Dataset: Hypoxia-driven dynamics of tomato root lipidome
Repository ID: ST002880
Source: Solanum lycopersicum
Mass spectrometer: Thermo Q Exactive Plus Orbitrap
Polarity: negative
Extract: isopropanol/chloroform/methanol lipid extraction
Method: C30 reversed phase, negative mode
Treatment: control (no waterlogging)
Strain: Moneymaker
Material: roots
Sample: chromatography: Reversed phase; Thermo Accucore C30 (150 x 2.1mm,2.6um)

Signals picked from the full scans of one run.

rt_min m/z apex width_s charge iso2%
1.14 213.149 2.2e5 10 - -
1.14 191.028 2.0e5 10 - -
1.14 353.234 2.0e5 6 - -
1.14 101.059 1.7e5 11 - -
1.14 335.187 1.7e5 14 - -
1.14 499.228 1.7e5 11 - -
1.14 441.222 1.5e5 8 - -
1.14 437.191 1.1e5 10 - -
1.17 438.099 6.3e5 13 - -
1.17 361.159 6.2e5 8 - -
1.17 561.343 5.9e5 5 - -
1.17 393.101 5.8e5 8 - -
1.17 371.180 5.4e5 6 - -
1.17 313.166 4.9e5 19 1 -
1.17 499.265 4.6e5 5 - -
1.17 313.239 4.5e5 8 - -
1.17 223.170 4.5e5 6 - -
1.17 231.160 4.4e5 8 - -
1.17 331.177 4.3e5 11 - -
1.17 257.176 4.3e5 11 - -
1.17 315.118 3.8e5 6 - -
1.17 559.286 3.5e5 6 - -
1.17 235.170 3.2e5 11 - -
1.17 329.153 3.1e5 8 - -
1.17 379.215 3.0e5 6 - -
1.17 395.244 2.8e5 8 - -
1.17 281.176 2.8e5 13 - -
1.17 245.176 2.6e5 8 - -
1.17 285.207 2.5e5 11 - -
1.17 271.192 2.4e5 11 - -
1.17 207.139 2.4e5 16 - -
1.17 287.223 2.3e5 6 - -
1.17 399.239 2.3e5 13 - -
1.17 681.297 2.3e5 8 - -
1.17 402.222 2.3e5 6 - -
1.17 318.192 2.2e5 10 - -
1.17 351.218 1.9e5 10 - -
1.17 319.192 1.9e5 8 - -
1.17 331.149 1.8e5 8 - -
1.17 197.118 1.8e5 8 - -
